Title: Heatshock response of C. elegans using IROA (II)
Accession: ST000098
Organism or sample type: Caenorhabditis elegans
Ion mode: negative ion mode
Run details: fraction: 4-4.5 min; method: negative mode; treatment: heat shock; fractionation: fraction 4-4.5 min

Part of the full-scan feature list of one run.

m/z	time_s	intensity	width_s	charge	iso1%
198.9800	56	7.9e4	5	-	-
109.0085	57	6.6e5	5	-	-
162.0767	57	6.3e5	5	-	-
153.0150	57	6.0e5	5	-	-
214.0328	57	4.9e5	5	-	-
94.9812	57	4.3e5	4	-	-
333.0288	57	4.3e5	6	-	-
108.0124	57	3.1e5	5	-	-
174.0879	57	2.5e5	5	-	-
168.0272	57	1.8e5	5	-	-
331.0223	57	1.4e5	5	-	-
88.0042	57	1.2e5	10	-	-
388.9792	57	9.9e4	5	-	-
186.9386	57	5.9e4	15	-	-
117.0192	58	3.1e5	8	-	-
283.0772	58	2.8e5	3	-	-
226.9173	58	2.5e5	9	-	-
111.0071	58	2.1e5	9	-	-
291.1040	58	1.9e5	3	-	-
290.1007	58	1.9e5	3	-	-
186.9290	58	1.6e5	7	-	-
180.9120	58	1.2e5	12	-	-
241.8818	58	1.2e5	7	-	-
248.8990	58	1.1e5	15	-	-
208.9162	58	8.6e4	15	-	-
160.9302	58	7.0e4	12	-	-
140.9859	59	6.5e5	7	-	-
117.0408	59	5.0e5	3	-	-
114.0307	59	4.9e5	3	-	-
139.0429	59	4.1e5	5	-	-
246.0367	59	4.1e5	5	-	-
138.0395	59	2.8e5	5	-	-
226.9267	59	2.3e5	23	-	-
311.0139	59	1.7e5	5	-	-
241.8912	59	1.4e5	21	-	-
226.0297	59	1.4e5	5	-	-
178.9568	59	1.3e5	12	-	-
256.0584	59	9.6e4	8	-	-
127.0141	59	7.0e4	8	-	-
112.9811	59	6.5e4	12	-	-
168.9895	59	4.2e4	18	-	-
131.0094	60	6.4e5	5	-	-
134.0195	60	5.8e5	5	-	-
152.0018	60	4.4e5	5	-	-
194.0485	60	3.6e5	5	-	-
84.9513	60	3.6e5	5	-	-
295.9583	60	2.0e5	5	-	-
200.0678	60	1.8e5	9	-	-
124.9877	60	1.7e5	10	-	-
164.0711	60	5.6e4	58	-	-
467.1401	62	6.6e5	6	-	-
404.1030	62	6.4e5	5	-	-
463.1262	62	4.8e5	5	-	-
378.0878	62	4.7e5	3	1	22
405.1064	62	3.9e5	3	-	-
414.1367	62	3.9e5	3	-	-
386.1148	62	3.4e5	3	-	-
392.1300	62	3.4e5	5	-	-
462.1225	62	3.1e5	3	-	-
416.1434	62	3.0e5	3	-	-
439.0859	62	2.5e5	3	-	-
379.0812	62	2.4e5	3	-	-
173.9256	62	2.2e5	40	-	-
385.1114	62	2.2e5	3	-	-
523.0875	62	1.8e5	5	-	-
342.1111	62	1.6e5	5	-	-
352.1451	62	1.4e5	5	-	-
384.1082	62	1.3e5	3	-	-
534.1245	62	1.3e5	5	-	-
459.0433	62	1.2e5	3	-	-
253.9967	62	1.2e5	5	-	-
486.0292	62	9.5e4	5	-	-
112.9715	62	9.0e4	6	-	-
341.1079	63	4.0e5	6	-	-
152.9858	63	2.5e5	6	-	-
199.0370	63	2.5e5	7	-	-
274.1140	63	1.6e5	6	-	-
273.1106	63	1.5e5	6	-	-
347.0018	63	1.2e5	5	-	-
220.0819	63	1.1e5	7	-	-
341.9982	63	8.4e4	5	-	-
267.0907	63	8.1e4	7	-	-
90.9949	63	6.5e4	40	-	-
100.9464	64	3.3e5	5	-	-
259.9855	64	2.1e5	5	-	-
266.0874	64	1.7e5	6	-	-
264.0852	64	9.4e4	8	-	-
228.1089	64	9.2e4	6	-	-
215.0224	64	7.6e4	5	-	-
263.0819	64	7.6e4	8	-	-
262.0784	64	5.9e4	6	-	-
182.0429	65	5.5e5	4	-	-
142.9957	65	5.1e5	5	-	-
188.0630	65	4.9e5	4	-	-
533.1034	65	2.5e5	5	-	-
228.0482	65	2.3e5	4	-	-
204.9658	65	2.3e5	5	-	-
187.0597	65	2.1e5	4	-	-
256.0502	65	2.0e5	4	-	-
234.0682	65	2.0e5	5	-	-
534.1065	65	1.9e5	5	-	-
299.0973	65	1.6e5	7	-	-
191.0555	65	1.5e5	5	-	-
215.0861	65	9.4e4	5	-	-
146.0091	65	9.3e4	5	-	-
300.1007	65	8.1e4	7	-	-
308.1275	65	7.8e4	7	-	-
142.0504	65	7.3e4	6	-	-
307.1241	65	7.1e4	7	-	-
180.8395	65	4.7e4	8	-	-
163.0607	65	4.4e4	10	-	-
149.0450	66	5.5e5	6	-	-
257.0746	66	4.7e5	5	-	-
194.1041	66	4.6e5	5	-	-
133.9913	66	3.9e5	5	-	-
191.0942	66	3.8e5	5	-	-
132.0121	66	3.2e5	7	-	-
264.0979	66	2.9e5	5	-	-
135.0222	66	2.8e5	5	-	-
209.0659	66	2.5e5	6	-	-
258.0779	66	2.3e5	5	-	-
132.0298	66	1.9e5	8	-	-
263.0948	66	1.8e5	4	-	-
199.9993	66	1.4e5	7	-	-
210.9910	66	1.3e5	6	-	-
118.9265	66	1.2e5	46	-	-
214.0829	66	7.8e4	5	-	-
91.0128	66	6.8e4	22	-	-
306.1207	66	5.2e4	6	-	-
119.9466	66	3.5e4	6	-	-
141.0189	66	3.3e4	12	-	-
117.9285	68	4.6e5	123	-	-
126.9789	69	5.9e5	40	-	-
155.8737	69	5.6e5	3	-	-
179.9357	69	2.9e5	36	-	-
126.8806	69	1.6e5	9	-	-
232.9436	69	1.6e5	21	-	-
103.0040	69	1.4e5	6	-	-
128.8777	69	1.0e5	5	-	-
124.9832	69	8.9e4	34	-	-
150.9824	69	8.5e4	33	-	-
254.9256	69	7.7e4	15	-	-
264.8809	69	5.9e4	19	-	-
76.0120	69	5.4e4	7	-	-
207.9179	69	5.2e4	5	-	-
316.8956	69	4.8e4	37	-	-
248.8860	69	4.6e4	11	-	-
294.9138	69	4.6e4	11	-	-
446.9043	69	4.3e4	8	-	-
110.9431	69	3.4e4	30	-	-
136.9093	70	2.8e5	7	-	-
170.8703	70	2.7e5	6	-	-
136.8717	70	2.0e5	6	-	-
172.8672	70	1.6e5	6	-	-
170.8327	70	1.6e5	8	-	-
180.8615	70	1.6e5	7	-	-
182.8960	70	1.5e5	7	-	-
215.8677	70	1.5e5	5	-	-
168.8357	70	1.3e5	6	-	-
162.8386	70	1.3e5	6	-	-
178.8644	70	1.2e5	6	-	-
160.8414	70	1.2e5	5	-	-
112.9813	70	1.1e5	21	-	-
98.9073	70	1.1e5	10	-	-
172.8294	70	9.9e4	8	-	-
138.9064	70	9.3e4	10	-	-
144.9035	70	7.3e4	7	-	-
188.8932	70	6.4e4	8	-	-
182.8591	70	6.1e4	7	-	-
123.9016	70	5.7e4	7	-	-
146.9006	70	5.6e4	5	-	-
138.8686	70	5.5e4	5	-	-
108.9887	70	5.4e4	37	-	-
111.0087	70	4.8e4	22	-	-
145.9413	70	4.7e4	33	-	-
100.9054	70	4.5e4	7	-	-
145.9302	70	3.7e4	12	-	-
191.1072	70	3.1e4	12	-	-
202.0107	71	5.0e5	5	-	-
166.9745	71	2.8e5	5	-	-
549.1652	71	2.6e5	8	1	21
266.9878	71	2.2e5	5	-	-
202.0193	71	1.9e5	6	-	-
205.0294	71	1.2e5	5	-	-
174.9476	71	7.3e4	19	-	-
617.1525	71	6.4e4	7	-	-
177.0399	71	4.9e4	12	-	-
309.8784	71	4.7e4	32	-	-
311.9333	71	3.8e4	7	-	-
138.8706	71	3.6e4	7	-	-
90.0277	72	3.5e5	4	-	-
89.0156	72	2.9e5	8	-	-
606.0724	72	2.5e5	7	-	-
607.0754	72	1.7e5	8	1	54
83.0364	72	1.1e5	6	-	-
620.1194	72	7.7e4	6	-	-
235.9861	72	6.2e4	5	-	-
112.0153	72	3.4e4	10	-	-
152.9581	72	3.1e4	11	-	-
517.0703	73	5.5e5	5	-	-
88.0152	73	5.5e5	6	-	-
441.0320	73	4.9e5	5	-	-
439.0862	73	4.3e5	5	-	-
508.0112	73	4.2e5	5	1	46
459.0432	73	4.1e5	3	-	-
102.0200	73	4.1e5	5	-	-
216.9658	73	3.9e5	11	1	17
471.0648	73	3.6e5	5	-	-
431.1029	73	2.8e5	3	-	-
469.0194	73	2.3e5	3	-	-
158.0057	73	2.3e5	6	-	-
405.0783	73	2.0e5	3	-	-
93.0379	73	1.7e5	7	-	-
431.0777	73	1.6e5	3	-	-
284.9531	73	1.5e5	12	-	-
170.0066	73	1.2e5	5	-	-
621.1226	73	1.0e5	7	-	-
622.1259	73	9.9e4	6	-	-
92.0316	73	9.2e4	6	-	-
92.0346	73	9.1e4	7	-	-
219.9759	73	8.1e4	11	-	-
429.9956	73	8.1e4	5	-	-
158.0144	73	8.0e4	6	-	-
425.0818	73	7.3e4	6	-	-
290.9702	73	5.8e4	11	-	-
196.9842	73	5.6e4	9	-	-
194.9883	73	5.5e4	6	-	-
249.9408	73	4.5e4	5	-	-
174.9258	73	4.2e4	34	-	-
249.9185	73	4.0e4	12	-	-
420.8398	73	3.4e4	6	-	-
139.0145	73	3.4e4	33	-	-
88.0123	75	2.9e5	8	-	-
166.0173	75	1.4e5	5	-	-
171.9858	75	1.0e5	7	-	-
207.0503	75	9.9e4	39	-	-
173.0926	75	6.4e4	6	-	-
144.9913	75	3.0e4	12	-	-
127.0761	75	2.6e4	14	-	-
230.9550	76	1.8e5	40	-	-
155.9993	76	7.7e4	7	-	-
145.0865	76	4.4e4	72	-	-
113.0608	76	4.4e4	36	-	-
190.8876	76	4.0e4	21	-	-
160.0246	77	1.2e5	5	-	-
187.8882	77	3.5e4	31	-	-
180.9812	77	2.7e4	12	-	-
201.0889	78	6.8e5	5	-	-
119.0345	78	6.4e5	8	-	-
265.0625	78	5.9e5	6	1	27
332.0466	78	4.3e5	5	-	-
326.0296	78	3.5e5	6	-	-
340.0733	78	3.2e5	6	-	-
270.0794	78	3.2e5	5	-	-
334.0565	78	2.8e5	6	-	-
295.9969	78	2.7e5	6	-	-
339.0698	78	2.5e5	5	-	-
304.0235	78	2.5e5	5	-	-
333.0516	78	2.3e5	6	-	-
327.0330	78	1.7e5	6	-	-
303.0209	78	1.4e5	5	-	-
115.0889	78	1.2e5	5	-	-
110.0724	78	1.1e5	5	-	-
187.0217	78	1.0e5	5	-	-
401.0396	78	8.3e4	5	-	-
115.9205	79	4.2e5	45	-	-
115.0035	79	4.2e5	5	-	-
201.0011	79	3.9e5	6	-	-
222.9829	79	2.9e5	9	-	-
205.0144	79	1.7e5	6	-	-
119.0168	79	1.6e5	5	-	-
232.9382	79	1.5e5	11	-	-
118.0136	79	1.5e5	5	-	-
220.9792	79	1.2e5	5	-	-
187.9412	79	9.2e4	9	-	-
223.9861	79	8.1e4	5	-	-
225.9930	79	7.9e4	9	-	-
299.9180	79	6.5e4	78	-	-
217.9691	79	6.4e4	6	-	-
287.9632	79	4.7e4	8	-	-
128.0526	79	4.5e4	152	-	-
257.9126	79	3.0e4	27	-	-
104.0438	79	2.7e4	7	-	-
197.9625	80	5.3e5	6	-	-
226.9963	80	1.1e5	5	-	-
202.0045	80	1.0e5	6	-	-
220.9652	80	8.6e4	8	-	-
170.9441	80	6.1e4	13	-	-
197.0287	80	5.8e4	6	-	-
126.0193	80	5.5e4	14	-	-
218.9452	80	5.5e4	36	-	-
90.9929	80	5.3e4	26	-	-
291.8826	82	1.3e5	33	-	-
211.0006	82	1.3e5	5	-	-
299.0972	82	1.0e5	5	-	-
84.9908	82	1.0e5	16	-	-
384.9340	82	7.7e4	16	-	-
144.0298	82	7.1e4	7	-	-
101.9811	82	7.0e4	6	-	-
130.9652	82	5.6e4	34	-	-
261.8499	82	5.4e4	23	-	-
213.1125	82	3.1e4	8	-	-
155.0345	82	2.6e4	11	-	-
105.0163	83	1.4e5	6	-	-
210.8833	83	1.2e5	5	-	-
285.9075	83	1.1e5	33	-	-
212.8812	83	8.6e4	5	-	-
252.9024	83	8.1e4	33	-	-
446.9040	83	7.4e4	16	-	-
196.9403	83	6.1e4	26	-	-
128.9469	83	4.6e4	141	-	-
127.8698	83	3.2e4	6	-	-
326.8524	83	2.9e4	6	-	-
116.9241	83	2.9e4	18	-	-
172.9365	84	4.4e5	36	-	-
181.9314	84	3.1e5	34	-	-
183.9269	84	1.4e5	33	-	-
365.8827	84	1.2e5	30	-	-
138.9064	84	1.2e5	16	-	-
137.9417	84	6.6e4	35	-	-
200.9190	84	5.4e4	21	-	-
433.8703	84	5.1e4	27	-	-
92.9293	84	4.8e4	32	-	-
275.9053	84	3.5e4	18	-	-
148.9492	84	3.0e4	14	-	-
182.9453	84	2.6e4	14	-	-
177.0399	84	2.5e4	11	-	-
256.9542	84	2.4e4	14	-	-
124.9910	85	5.1e5	5	-	-
146.0454	85	4.4e5	5	1	19
225.8965	85	4.3e5	18	-	-
184.9153	85	1.9e5	40	-	-
144.9230	85	1.8e5	42	-	-
199.8979	85	1.6e5	18	-	-
151.0621	85	1.5e5	5	-	-
394.8893	85	1.4e5	19	-	-
227.8936	85	1.2e5	16	-	-
90.9338	85	1.2e5	35	-	-
214.0326	85	1.1e5	5	-	-
149.0554	85	1.0e5	5	-	-
162.8929	85	9.9e4	40	-	-
375.8420	85	8.6e4	19	-	-
123.9015	85	8.4e4	18	-	-
150.0588	85	8.3e4	5	-	-
345.9004	85	7.8e4	22	-	-
339.8832	85	7.7e4	34	-	-
155.9771	85	7.6e4	41	-	-
116.9320	85	5.8e4	20	-	-
125.8728	85	5.7e4	8	-	-
192.9321	85	4.6e4	32	-	-
237.9294	85	4.6e4	30	-	-
306.9174	85	3.9e4	13	-	-
229.8733	85	3.8e4	15	-	-
135.9460	85	3.6e4	18	-	-
215.0917	85	3.5e4	15	-	-
200.9326	85	3.4e4	28	-	-
136.0399	85	3.3e4	16	-	-
353.8946	85	2.9e4	14	-	-
254.9160	85	2.8e4	13	-	-
112.9989	86	2.4e5	26	-	-
238.9309	86	6.9e4	34	-	-
172.0723	86	6.5e4	5	-	-
161.9252	86	4.9e4	34	-	-
118.9659	86	4.5e4	34	-	-
201.8945	86	4.4e4	16	-	-
343.9049	86	4.1e4	16	-	-
191.8657	86	3.9e4	13	-	-
142.9746	86	3.8e4	14	-	-
157.8624	86	3.8e4	5	-	-
275.8785	86	3.6e4	14	-	-
368.8885	86	3.2e4	16	-	-
305.8597	86	2.9e4	7	-	-
508.8740	86	2.7e4	6	-	-
572.1092	87	3.5e5	6	-	-
573.1127	87	2.6e5	6	-	-
134.8748	87	2.4e5	16	-	-
571.1060	87	2.3e5	6	-	-
570.1025	87	1.8e5	6	-	-
116.0092	87	1.7e5	5	-	-
580.0444	87	1.1e5	6	-	-
569.0990	87	9.5e4	6	-	-
568.0959	87	8.9e4	6	-	-
593.0879	87	5.5e4	6	-	-
89.9916	87	4.6e4	39	-	-
156.9779	87	2.9e4	8	-	-
161.8891	87	2.7e4	8	-	-
163.0395	87	2.5e4	13	-	-
119.9466	87	2.5e4	13	-	-
558.0623	89	5.7e5	7	-	-
178.9772	89	4.5e5	40	-	-
559.0658	89	4.3e5	6	1	43
136.8717	89	2.8e5	16	-	-
103.9205	89	2.2e5	120	-	-
581.0478	89	9.9e4	6	1	38
146.9006	89	9.2e4	15	-	-
594.0912	89	8.0e4	6	-	-
159.8933	89	7.0e4	37	-	-
147.9416	89	6.7e4	34	-	-
227.0319	89	6.4e4	5	-	-
595.0948	89	6.0e4	5	-	-
